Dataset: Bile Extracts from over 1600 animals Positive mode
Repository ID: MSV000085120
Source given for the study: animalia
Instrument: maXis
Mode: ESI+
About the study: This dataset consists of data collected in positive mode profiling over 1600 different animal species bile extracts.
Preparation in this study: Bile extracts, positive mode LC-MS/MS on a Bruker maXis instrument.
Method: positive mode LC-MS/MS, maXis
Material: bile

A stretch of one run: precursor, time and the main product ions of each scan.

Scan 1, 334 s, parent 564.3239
148.005 100
528.310 35
529.302 22
505.242 19
184.075 17
146.981 12
506.233 10
142.937 10
529.237 9
201.160 8
166.003 7
547.321 7
449.255 7
147.119 7
126.023 7
564.317 7
104.104 6
530.316 6

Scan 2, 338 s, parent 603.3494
427.315 100
428.321 30
603.351 29
199.020 27
165.093 15
217.029 10
445.325 10
409.309 6
371.325 5
446.335 5
162.998 5
429.323 5
469.331 5
429.296 4

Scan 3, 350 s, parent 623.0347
540.006 100
623.032 95
477.987 39
558.017 37
455.987 22
393.970 22
475.995 19
413.977 16
331.956 14
541.007 11
415.971 11
351.956 9
289.942 8
457.980 8
329.963 6
352.942 6
395.962 6
559.017 5

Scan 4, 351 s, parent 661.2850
313.154 100
661.288 20
314.159 20
455.180 15
255.114 14
457.189 11
190.086 7
315.124 6
300.143 6
341.144 5
283.113 5
427.178 4
456.178 4
299.138 4
383.160 4
329.151 3
287.137 3
205.092 3

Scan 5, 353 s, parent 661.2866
313.152 100
314.147 22
661.287 19
255.112 15
455.187 13
457.192 12
341.145 12
459.252 10
314.115 9
184.056 9
205.096 9
315.149 8
331.118 8
427.192 8
283.112 7
190.084 7
104.110 7
281.133 7

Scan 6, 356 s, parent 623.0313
623.031 100
540.007 99
477.991 36
558.015 33
393.970 24
455.988 23
475.997 21
541.008 15
415.965 15
331.952 14
351.961 13
413.980 12
289.941 9
269.935 8
478.982 8
353.957 7
287.952 7
267.943 6

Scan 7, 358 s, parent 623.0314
623.032 100
540.004 90
477.992 33
393.974 32
558.020 31
475.993 25
165.091 21
413.977 18
415.970 17
351.959 14
455.980 13
541.002 11
331.951 11
290.923 9
353.960 8
457.989 7
289.943 7
333.947 7

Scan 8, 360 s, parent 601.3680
199.020 100
181.014 8
200.026 7
163.006 5
165.094 5
485.270 4
148.010 3
339.284 3

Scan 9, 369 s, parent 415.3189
397.311 100
415.315 96
175.149 57
161.095 50
159.116 45
135.115 44
243.214 39
145.102 38
187.149 35
163.148 34
133.101 33
173.092 33
175.111 33
147.117 33
379.298 29
149.095 27
107.088 26
161.131 26

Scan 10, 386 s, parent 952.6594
546.354 100
104.109 38
487.276 34
547.359 32
184.071 25
488.281 16
547.304 6
548.363 6
524.370 5
487.339 5
487.195 5
465.245 5
341.304 5
307.190 5
462.269 4
526.372 4
489.245 4
546.225 4

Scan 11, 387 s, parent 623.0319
540.004 100
623.033 84
477.989 40
184.073 39
558.018 34
475.991 27
393.969 25
455.985 21
413.978 17
331.949 14
415.971 13
541.007 12
290.931 10
289.944 9
395.957 8
351.959 7
309.953 7
539.909 7

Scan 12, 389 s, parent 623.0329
540.002 100
623.032 90
477.988 39
558.017 34
184.073 30
165.093 27
455.986 23
393.971 22
475.993 21
415.976 14
541.002 14
413.973 14
351.963 13
331.952 11
289.942 9
329.962 9
205.123 7
311.951 7

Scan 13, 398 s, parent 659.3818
184.073 100
483.345 49
484.344 24
485.356 10
185.076 8
146.984 6
486.347 5
476.329 4
477.328 4
539.243 4
389.099 3
187.073 3
477.234 3
483.218 3
481.373 3
159.115 3

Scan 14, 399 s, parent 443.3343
443.331 100
184.073 11
142.067 3
210.142 3
161.133 3
177.172 3
231.138 3
191.106 3
284.107 3

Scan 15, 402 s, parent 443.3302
443.334 100
184.072 11
199.151 6
202.162 4
227.110 3
164.115 3
200.156 3
229.172 3
159.119 3
196.106 3

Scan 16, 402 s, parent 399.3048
399.303 100
149.135 6
339.210 6
173.133 6
379.318 5
202.953 5
343.181 5
179.109 5
163.016 5
161.128 4
211.151 4
310.297 4

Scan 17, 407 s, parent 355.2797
355.280 100
184.073 11
123.048 5
105.074 5
115.004 4
200.130 4

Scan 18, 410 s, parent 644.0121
469.364 100
470.361 27
199.021 24
165.085 9
184.071 9
644.016 7
469.286 6
470.307 6
200.022 5
181.013 5
244.967 4
166.097 4
262.235 3
217.032 3

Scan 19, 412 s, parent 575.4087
575.412 100
135.008 8
181.010 4
184.079 4
369.126 4

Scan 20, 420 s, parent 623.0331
540.004 100
623.029 99
477.990 36
558.017 36
393.968 32
475.995 24
331.950 16
415.978 14
455.990 14
413.968 13
184.075 11
457.979 10
395.970 10
351.963 9
353.949 9
541.009 9
245.934 8
311.943 8

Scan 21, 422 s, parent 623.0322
623.034 100
540.005 89
477.990 43
558.018 41
393.972 31
475.993 24
455.988 23
413.977 20
541.011 13
289.944 12
415.979 12
331.954 12
351.959 10
395.963 7
184.075 7
309.957 7
311.950 6
291.937 6

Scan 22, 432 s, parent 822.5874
184.073 100
421.306 35
439.316 14
422.308 13
440.322 8
185.076 7
423.307 3
146.981 3

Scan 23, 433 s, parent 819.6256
421.305 100
439.316 49
184.072 41
422.306 25
440.323 14
462.337 6
423.314 5
439.228 3
421.187 3

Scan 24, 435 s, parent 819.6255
184.074 100
421.304 25
439.320 16
422.300 8
440.310 5
325.208 4
462.328 3

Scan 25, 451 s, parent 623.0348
540.007 100
623.030 76
477.988 38
558.023 33
475.992 24
393.969 17
415.972 16
455.984 16
413.970 16
331.957 15
541.014 15
351.955 11
395.971 8
333.951 7
539.887 7
457.966 7
287.943 6
414.978 6

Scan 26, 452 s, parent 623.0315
623.034 100
540.004 96
477.990 40
558.024 33
475.995 19
455.991 18
393.967 18
413.971 15
331.955 15
351.959 14
415.975 12
289.947 11
541.005 9
353.954 8
495.998 7
311.942 7
332.940 7
125.994 7

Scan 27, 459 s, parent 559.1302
559.131 100
226.951 7
225.056 6
247.061 5
357.066 4
216.902 3
199.082 3
225.006 3
184.072 3
417.053 3

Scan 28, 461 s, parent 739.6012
381.290 100
184.073 66
382.297 18
146.982 6
383.307 5
556.507 5
382.233 5
680.472 5
681.407 5
681.321 4
437.192 4
377.263 4
557.409 4
104.082 4
177.025 3
680.511 3
381.185 3
104.105 3

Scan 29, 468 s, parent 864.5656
184.073 100
146.984 24
796.586 15
226.951 10
737.502 9
797.570 8
613.529 8
796.535 8
185.069 7
738.496 7
613.507 6
102.083 4
864.571 4
164.967 4
577.484 4
723.465 4
614.515 3

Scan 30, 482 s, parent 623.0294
540.006 100
623.034 98
558.015 34
477.991 32
475.989 21
415.975 21
393.972 20
541.010 17
455.988 16
395.963 11
331.947 11
373.968 11
311.943 9
289.949 8
226.950 8
478.989 7
413.973 7
329.239 7

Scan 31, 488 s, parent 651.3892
651.381 100
132.989 14
223.018 12
205.010 11
452.365 10
649.397 9
649.117 7
184.071 7
200.953 7
116.995 7
104.992 6
221.005 6
159.008 6
174.943 5
160.982 5
224.021 5
177.012 4
260.164 4

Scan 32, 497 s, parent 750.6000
184.073 100
413.261 25
570.524 11
414.269 10
185.074 7
694.528 4
606.554 4
216.922 4
301.136 4
125.000 4
200.954 4
158.970 3
226.956 3
605.557 3

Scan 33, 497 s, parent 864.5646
184.073 100
796.576 44
146.981 40
737.504 18
158.966 18
613.519 15
226.951 13
738.503 10
611.479 8
802.511 8
200.958 8
741.453 8
797.583 8
614.519 7
677.530 7
617.445 7
678.540 7
185.077 7

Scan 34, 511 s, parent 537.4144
537.412 100
200.952 35
255.154 12
135.008 8
311.293 7
148.004 7
534.364 6
256.255 6
284.814 5
339.891 5
262.931 5

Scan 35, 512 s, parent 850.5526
184.072 100
146.984 52
782.577 19
200.947 12
222.018 11
783.585 11
599.475 10
226.953 8
850.547 7
663.514 7
791.448 7
514.900 6
724.508 6
378.917 6
796.548 6
723.485 6
310.940 5
665.506 5

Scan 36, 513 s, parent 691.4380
691.442 100
269.098 67
251.090 52
631.415 31
205.088 29
233.081 19
184.072 18
216.921 18
226.952 16
187.076 15
688.483 14
519.292 13
459.254 11
270.112 10
325.161 9
223.092 9
200.945 8
689.493 8

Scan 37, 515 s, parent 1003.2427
1003.246 100
939.611 19
146.983 18
939.580 15
184.076 14
226.945 14
430.907 12
605.376 10
796.591 10
808.552 10
800.525 9
782.585 8
472.917 7
773.519 7
454.843 7
796.503 7
797.598 7
810.559 7

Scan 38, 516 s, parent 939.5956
939.597 100
184.071 1
226.955 1
146.983 1
200.953 1
661.358 1
661.405 1
662.414 1
937.648 1
605.390 1
937.556 1
415.180 1

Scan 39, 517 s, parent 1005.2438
939.592 100
1003.254 56
1005.245 51
940.590 47
1003.075 11
939.448 10
200.955 9
941.602 9
226.944 8
158.958 6
362.936 6
146.969 6
812.504 5
808.590 5
530.869 5
1002.949 5
796.499 4
940.446 4

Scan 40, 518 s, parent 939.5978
939.597 100
184.076 2
146.982 2
226.951 2
200.956 1
662.413 1
812.514 1
661.409 1
822.603 1
216.921 1
751.505 1
776.538 1
782.467 1
937.577 1
810.607 1
336.907 1
737.508 1
158.958 1

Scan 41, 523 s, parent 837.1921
184.074 100
837.199 31
146.982 11
226.949 9
185.072 5
650.515 4
299.058 3
186.081 3
357.073 3
239.088 3
356.063 3

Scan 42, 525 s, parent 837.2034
184.074 100
837.201 30
226.950 13
146.981 11
299.064 7
185.076 6
200.955 6
650.505 5
301.055 4
357.062 4
355.064 4
362.925 4
776.534 3
834.549 3
430.913 3
240.099 3
167.050 3
294.937 3

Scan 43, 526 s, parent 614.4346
614.438 100
502.318 48
225.042 20
503.315 15
301.059 14
216.925 14
428.238 12
299.046 11
134.998 10
390.180 10
356.071 8
357.069 7
226.948 6
184.884 6
504.335 6
244.975 6
373.077 5
275.910 5

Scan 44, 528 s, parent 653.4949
653.495 100
371.232 16
200.953 14
174.954 11
244.980 8
651.458 6
216.916 6
371.180 5
264.273 4
120.091 4
320.857 4
324.902 4
312.953 4
235.910 3
158.967 3
242.947 3
496.316 3

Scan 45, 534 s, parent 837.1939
837.194 100
184.073 74
226.950 22
146.980 17
299.060 15
355.064 13
158.963 9
167.052 9
300.061 8
239.101 8
362.919 8
301.051 8
651.512 7
623.500 7
200.957 7
357.063 6
225.041 6
356.066 6

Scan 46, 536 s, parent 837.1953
184.072 100
837.192 92
226.949 40
146.980 21
239.092 12
301.052 12
362.915 12
356.068 11
299.057 9
357.071 9
355.073 8
430.921 7
294.936 7
833.572 6
240.099 6
419.042 6
355.033 6
358.060 5

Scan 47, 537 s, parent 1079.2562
1079.269 100
1077.267 96
810.596 39
200.948 25
226.948 18
811.599 17
811.561 13
803.530 13
146.984 11
810.508 10
808.581 10
362.930 10
1077.068 9
540.875 9
627.513 8
430.915 8
294.937 8
797.573 8

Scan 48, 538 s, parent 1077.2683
1077.282 100
802.542 35
226.946 34
810.601 22
146.985 17
811.603 12
751.497 11
356.062 10
619.479 10
777.529 10
809.608 9
200.951 9
808.571 9
803.535 9
216.921 8
297.077 8
430.920 8
598.864 7

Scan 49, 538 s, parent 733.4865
184.072 100
733.487 94
297.099 38
279.089 36
226.957 26
673.456 19
200.951 19
233.082 19
730.525 17
279.060 17
235.105 13
353.153 11
185.074 10
674.501 10
239.090 10
731.543 10
207.101 9
163.994 9

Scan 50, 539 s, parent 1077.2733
1077.264 100
802.522 16
810.601 14
226.955 14
808.592 10
294.943 9
803.538 7
200.953 7
158.965 7
355.064 6
372.105 6
146.978 6
299.068 6
627.527 6
811.612 6
361.018 6
362.923 6
371.103 6

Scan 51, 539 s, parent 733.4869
733.486 100
184.070 72
226.955 44
297.087 41
279.083 30
673.469 17
233.076 17
561.342 15
730.535 14
200.962 12
621.358 11
158.962 10
257.103 10
235.096 10
731.531 10
280.091 9
674.464 9
298.102 9

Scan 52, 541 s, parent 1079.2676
1079.271 100
1077.269 74
810.605 16
226.948 13
811.612 10
1077.091 8
802.526 7
751.516 7
430.920 6
808.601 5
627.542 4
472.905 4
809.592 4
506.858 4
146.982 4
336.927 4
299.082 4
158.971 4

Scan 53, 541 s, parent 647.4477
647.448 100
535.323 38
536.336 9
423.189 8
213.074 7
310.925 6
226.957 5
537.334 5
195.066 5
218.930 5
461.247 4
216.914 4
320.865 3
538.328 3
211.055 3
477.334 3
216.946 3
365.139 3

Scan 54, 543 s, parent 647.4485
647.446 100
535.323 31
213.072 16
537.347 7
423.188 7
536.315 6
589.459 5
158.943 4
477.297 3
195.063 3
535.224 3
216.917 3
537.281 3
577.464 3
200.950 3
577.510 3
213.030 2
320.004 2

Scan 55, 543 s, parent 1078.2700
1078.274 100
226.952 18
810.594 16
751.528 11
810.544 10
158.966 10
355.063 9
811.601 8
146.978 7
808.574 7
804.513 7
357.073 7
802.529 7
627.521 6
200.941 5
810.451 5
362.938 5
803.560 5

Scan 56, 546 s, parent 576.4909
295.181 100
576.492 57
295.153 51
296.192 26
135.002 23
237.148 21
573.502 20
200.950 17
573.410 16
158.966 15
150.018 14
535.362 13
210.072 13
574.433 13

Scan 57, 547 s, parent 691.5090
691.510 100
226.950 57
216.922 18
158.964 17
200.950 9
284.925 9
352.895 8
175.034 6
200.933 6
264.264 6
356.064 5
412.242 5
161.022 5
270.990 5
286.043 5
218.913 4
299.062 4
212.995 4

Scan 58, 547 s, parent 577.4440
577.441 100
295.188 18
535.394 5
237.145 4
296.194 3
575.415 2
536.406 2
237.119 1
135.002 1
190.962 1
205.132 1
371.121 1
244.982 1
575.364 1
186.884 1
211.081 1
176.917 1
295.110 1

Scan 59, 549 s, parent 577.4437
577.438 100
295.185 25
575.416 6
296.192 5
535.390 4
536.395 4
237.149 3
244.978 3
270.981 2
217.922 2
189.159 2
253.142 2
575.352 2
403.215 2

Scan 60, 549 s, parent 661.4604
661.466 100
225.075 41
601.448 18
549.338 14
489.310 12
207.064 9
602.457 8
226.076 8
437.212 7
377.183 6
179.072 5
550.348 5
189.054 4
490.318 4
243.087 4
161.058 3
197.087 3
658.485 3
